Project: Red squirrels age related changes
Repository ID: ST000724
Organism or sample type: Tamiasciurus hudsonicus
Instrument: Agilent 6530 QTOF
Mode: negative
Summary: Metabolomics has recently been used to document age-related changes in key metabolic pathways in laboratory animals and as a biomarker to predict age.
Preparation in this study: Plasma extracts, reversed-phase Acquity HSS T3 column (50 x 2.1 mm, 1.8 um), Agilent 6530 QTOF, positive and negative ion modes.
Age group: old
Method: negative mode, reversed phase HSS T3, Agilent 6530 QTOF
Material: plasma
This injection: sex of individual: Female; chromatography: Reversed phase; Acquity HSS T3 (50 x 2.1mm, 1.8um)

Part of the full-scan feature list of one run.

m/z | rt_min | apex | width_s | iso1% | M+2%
146.938 | 0.22 | 1.4e3 | 11 | - | -
146.939 | 0.34 | 1.3e3 | 5 | - | -
164.932 | 0.35 | 1.4e3 | 5 | - | -
164.928 | 0.50 | 2.4e3 | 4 | - | -
146.938 | 0.50 | 1.7e3 | 7 | - | -
148.949 | 0.51 | 2.2e3 | 3 | - | -
242.944 | 0.52 | 2.6e3 | 5 | - | -
306.919 | 0.53 | 7.3e3 | 2 | - | -
226.966 | 0.53 | 4.0e3 | 3 | - | -
294.952 | 0.53 | 3.6e3 | 2 | - | -
242.942 | 0.53 | 2.8e3 | 5 | - | -
145.097 | 0.53 | 2.6e3 | 2 | - | -
310.930 | 0.53 | 2.2e3 | 2 | - | -
674.981 | 0.54 | 2.4e3 | 2 | - | -
472.762 | 0.58 | 7.7e3 | 2 | - | -
348.814 | 0.58 | 6.1e3 | 2 | - | -
580.647 | 0.59 | 6.8e3 | 2 | - | -
462.733 | 0.59 | 6.5e3 | 2 | - | -
578.648 | 0.59 | 6.0e3 | 2 | - | -
404.775 | 0.59 | 5.8e3 | 2 | - | -
464.731 | 0.59 | 5.5e3 | 2 | - | -
222.049 | 0.59 | 4.7e3 | 2 | - | -
162.912 | 0.59 | 4.7e3 | 2 | - | -
406.773 | 0.59 | 3.8e3 | 2 | - | -
524.685 | 0.59 | 2.7e3 | 2 | - | -
466.724 | 0.59 | 2.6e3 | 2 | - | -
520.692 | 0.60 | 4.8e3 | 2 | - | -
444.674 | 0.61 | 5.6e3 | 4 | - | -
108.864 | 0.63 | 2.9e3 | 4 | - | -
110.861 | 0.63 | 2.3e3 | 4 | - | -
102.967 | 0.63 | 2.1e3 | 4 | - | -
274.953 | 0.65 | 2.4e3 | 3 | - | -
273.964 | 0.67 | 6.0e3 | 3 | - | -
231.046 | 0.67 | 4.4e3 | 4 | - | -
339.914 | 0.67 | 3.6e3 | 3 | - | -
114.054 | 0.67 | 3.4e3 | 3 | - | -
59.015 | 0.67 | 1.7e3 | 3 | - | -
190.019 | 0.67 | 1.5e3 | 4 | - | -
143.035 | 0.67 | 1.3e3 | 3 | - | -
162.838 | 0.68 | 7.6e3 | 15 | - | -
495.000 | 0.68 | 7.2e3 | 4 | - | -
274.103 | 0.68 | 7.1e3 | 4 | - | -
286.043 | 0.68 | 7.0e3 | 3 | - | -
201.036 | 0.68 | 7.0e3 | 3 | - | -
228.080 | 0.68 | 6.4e3 | 3 | - | -
493.003 | 0.68 | 6.3e3 | 4 | - | -
173.090 | 0.68 | 6.0e3 | 3 | - | -
197.971 | 0.68 | 5.7e3 | 3 | - | -
266.055 | 0.68 | 5.4e3 | 3 | - | -
539.138 | 0.68 | 5.3e3 | 3 | - | -
163.021 | 0.68 | 5.3e3 | 3 | - | -
115.003 | 0.68 | 4.7e3 | 3 | - | -
132.029 | 0.68 | 4.5e3 | 3 | - | -
189.086 | 0.68 | 3.8e3 | 4 | - | -
177.039 | 0.68 | 3.5e3 | 3 | - | -
347.081 | 0.68 | 3.5e3 | 3 | - | -
99.008 | 0.68 | 3.4e3 | 4 | - | -
552.960 | 0.68 | 3.4e3 | 4 | - | -
550.963 | 0.68 | 3.4e3 | 4 | - | -
275.963 | 0.68 | 3.1e3 | 5 | - | -
401.956 | 0.68 | 3.0e3 | 3 | - | -
164.835 | 0.68 | 3.0e3 | 15 | - | -
288.038 | 0.68 | 3.0e3 | 3 | - | -
345.996 | 0.68 | 2.8e3 | 3 | - | -
403.958 | 0.68 | 2.8e3 | 3 | - | -
155.010 | 0.68 | 2.3e3 | 6 | - | -
110.975 | 0.68 | 2.3e3 | 3 | - | -
541.135 | 0.68 | 2.1e3 | 3 | - | -
597.094 | 0.68 | 2.1e3 | 3 | - | -
690.162 | 0.68 | 2.0e3 | 3 | - | -
447.065 | 0.68 | 2.0e3 | 3 | - | -
260.069 | 0.68 | 1.8e3 | 3 | - | -
459.914 | 0.68 | 1.5e3 | 3 | - | -
461.913 | 0.68 | 1.5e3 | 4 | - | -
294.068 | 0.68 | 1.5e3 | 3 | - | -
289.059 | 0.68 | 1.5e3 | 5 | - | -
197.027 | 0.68 | 1.4e3 | 4 | - | -
599.094 | 0.68 | 1.3e3 | 3 | - | -
71.014 | 0.68 | 1.3e3 | 4 | - | -
256.981 | 0.68 | 1.3e3 | 3 | - | -
324.092 | 0.69 | 7.5e3 | 3 | - | -
162.977 | 0.69 | 7.4e3 | 4 | - | -
126.019 | 0.69 | 7.1e3 | 5 | - | -
283.072 | 0.69 | 5.1e3 | 4 | - | -
172.061 | 0.69 | 4.6e3 | 3 | - | -
160.059 | 0.69 | 4.6e3 | 4 | - | -
632.204 | 0.69 | 4.5e3 | 3 | - | -
137.034 | 0.69 | 3.6e3 | 5 | - | -
190.972 | 0.69 | 3.3e3 | 10 | - | -
220.936 | 0.69 | 3.2e3 | 4 | - | -
164.974 | 0.69 | 3.1e3 | 3 | - | -
201.987 | 0.69 | 2.7e3 | 4 | - | -
371.115 | 0.69 | 2.6e3 | 3 | - | -
114.021 | 0.69 | 2.5e3 | 3 | - | -
267.069 | 0.69 | 2.5e3 | 3 | - | -
117.020 | 0.69 | 2.3e3 | 5 | - | -
203.099 | 0.69 | 2.2e3 | 5 | - | -
222.932 | 0.69 | 1.9e3 | 4 | - | -
293.064 | 0.69 | 1.6e3 | 4 | - | -
212.953 | 0.69 | 1.4e3 | 5 | - | -
610.918 | 0.69 | 1.3e3 | 4 | - | -
103.004 | 0.69 | 1.2e3 | 6 | - | -
404.102 | 0.70 | 5.5e3 | 4 | - | -
84.009 | 0.70 | 3.3e3 | 3 | - | -
193.815 | 0.70 | 2.2e3 | 10 | - | -
349.085 | 0.70 | 1.9e3 | 2 | - | -
121.943 | 0.70 | 1.6e3 | 5 | - | -
278.893 | 0.70 | 1.6e3 | 4 | - | -
201.801 | 0.71 | 5.0e3 | 9 | - | -
140.996 | 0.71 | 1.9e3 | 4 | - | -
378.082 | 0.72 | 8.0e3 | 3 | - | -
204.971 | 0.72 | 7.5e3 | 3 | - | -
146.965 | 0.72 | 7.2e3 | 4 | - | -
284.910 | 0.72 | 5.8e3 | 4 | - | -
226.954 | 0.72 | 5.5e3 | 3 | - | -
342.869 | 0.72 | 4.7e3 | 3 | - | -
188.057 | 0.72 | 4.4e3 | 4 | - | -
340.872 | 0.72 | 4.4e3 | 2 | - | -
87.009 | 0.72 | 3.4e3 | 5 | - | -
288.923 | 0.72 | 3.0e3 | 7 | - | -
400.827 | 0.72 | 2.7e3 | 3 | - | -
398.829 | 0.72 | 2.3e3 | 3 | - | -
388.098 | 0.72 | 2.2e3 | 5 | - | -
57.035 | 0.72 | 2.0e3 | 4 | - | -
982.992 | 0.72 | 1.9e3 | 13 | - | -
288.119 | 0.72 | 1.9e3 | 5 | - | -
240.929 | 0.72 | 1.5e3 | 2 | - | -
370.972 | 0.72 | 1.5e3 | 4 | - | -
322.991 | 0.72 | 1.4e3 | 3 | - | -
314.073 | 0.73 | 6.0e3 | 3 | - | -
116.071 | 0.73 | 4.6e3 | 14 | - | -
175.028 | 0.73 | 2.7e3 | 5 | - | -
356.981 | 0.73 | 2.7e3 | 3 | - | -
191.969 | 0.73 | 1.6e3 | 3 | - | -
402.826 | 0.73 | 1.5e3 | 3 | - | -
402.114 | 0.73 | 1.3e3 | 3 | - | -
174.041 | 0.73 | 6.1e3 | 3 | - | -
286.935 | 0.73 | 4.6e3 | 7 | - | -
308.926 | 0.73 | 2.3e3 | 4 | - | -
248.979 | 0.75 | 5.3e3 | 3 | - | -
212.874 | 0.75 | 5.0e3 | 6 | - | -
292.818 | 0.75 | 2.8e3 | 7 | - | -
270.958 | 0.75 | 2.8e3 | 4 | - | -
111.011 | 0.75 | 1.5e3 | 4 | - | -
350.777 | 0.75 | 1.4e3 | 7 | - | -
214.875 | 0.76 | 3.7e3 | 6 | - | -
294.815 | 0.76 | 3.3e3 | 7 | - | -
310.967 | 0.76 | 2.5e3 | 3 | - | -
352.773 | 0.76 | 2.4e3 | 4 | - | -
332.951 | 0.76 | 1.9e3 | 5 | - | -
410.735 | 0.76 | 1.2e3 | 5 | - | -
234.859 | 0.77 | 5.8e3 | 7 | - | -
156.915 | 0.77 | 4.8e3 | 7 | - | -
236.856 | 0.77 | 3.9e3 | 7 | - | -
260.023 | 0.78 | 2.0e3 | 3 | - | -
176.900 | 0.78 | 3.5e3 | 6 | - | -
222.910 | 0.78 | 1.7e3 | 6 | - | -
147.029 | 0.79 | 6.6e3 | 4 | - | -
161.044 | 0.79 | 2.7e3 | 9 | - | -
238.890 | 0.79 | 2.3e3 | 9 | - | -
296.850 | 0.79 | 2.1e3 | 8 | - | -
131.039 | 0.79 | 1.4e3 | 5 | - | -
207.836 | 0.80 | 2.4e3 | 5 | - | -
260.874 | 0.80 | 2.1e3 | 7 | - | -
186.928 | 0.80 | 1.5e3 | 3 | - | -
206.000 | 0.80 | 1.5e3 | 5 | - | -
263.977 | 0.80 | 1.4e3 | 5 | - | -
148.043 | 0.81 | 4.7e3 | 4 | - | -
252.960 | 0.81 | 2.6e3 | 5 | - | -
102.956 | 0.81 | 2.3e3 | 5 | - | -
205.840 | 0.81 | 2.3e3 | 5 | - | -
289.064 | 0.81 | 1.4e3 | 8 | - | -
112.986 | 0.82 | 7.1e3 | 5 | - | -
250.949 | 0.82 | 1.7e3 | 6 | - | -
274.943 | 0.82 | 1.3e3 | 8 | - | -
71.015 | 0.83 | 1.3e3 | 4 | - | -
184.017 | 0.83 | 1.3e3 | 5 | - | -
184.058 | 0.83 | 1.3e3 | 3 | - | -
215.885 | 0.83 | 5.8e3 | 3 | - | -
115.003 | 0.83 | 4.0e3 | 5 | - | -
199.024 | 0.83 | 1.7e3 | 4 | - | -
262.899 | 0.83 | 1.3e3 | 4 | - | -
171.007 | 0.84 | 4.4e3 | 10 | - | -
266.932 | 0.84 | 4.3e3 | 3 | - | -
257.818 | 0.84 | 1.7e3 | 7 | - | -
318.955 | 0.84 | 1.7e3 | 4 | - | -
258.996 | 0.85 | 7.6e3 | 5 | - | -
288.917 | 0.85 | 3.6e3 | 5 | - | -
260.992 | 0.85 | 3.1e3 | 4 | - | -
312.940 | 0.85 | 1.6e3 | 7 | - | -
256.041 | 0.85 | 1.6e3 | 3 | - | -
326.985 | 0.85 | 1.4e3 | 4 | - | -
320.986 | 0.86 | 7.0e3 | 4 | - | -
172.060 | 0.86 | 3.7e3 | 4 | - | -
342.970 | 0.86 | 2.5e3 | 4 | - | -
371.010 | 0.86 | 2.1e3 | 4 | - | -
230.955 | 0.86 | 1.9e3 | 3 | - | -
255.821 | 0.86 | 1.7e3 | 7 | - | -
158.042 | 0.86 | 1.7e3 | 4 | - | -
425.066 | 0.86 | 1.5e3 | 4 | - | -
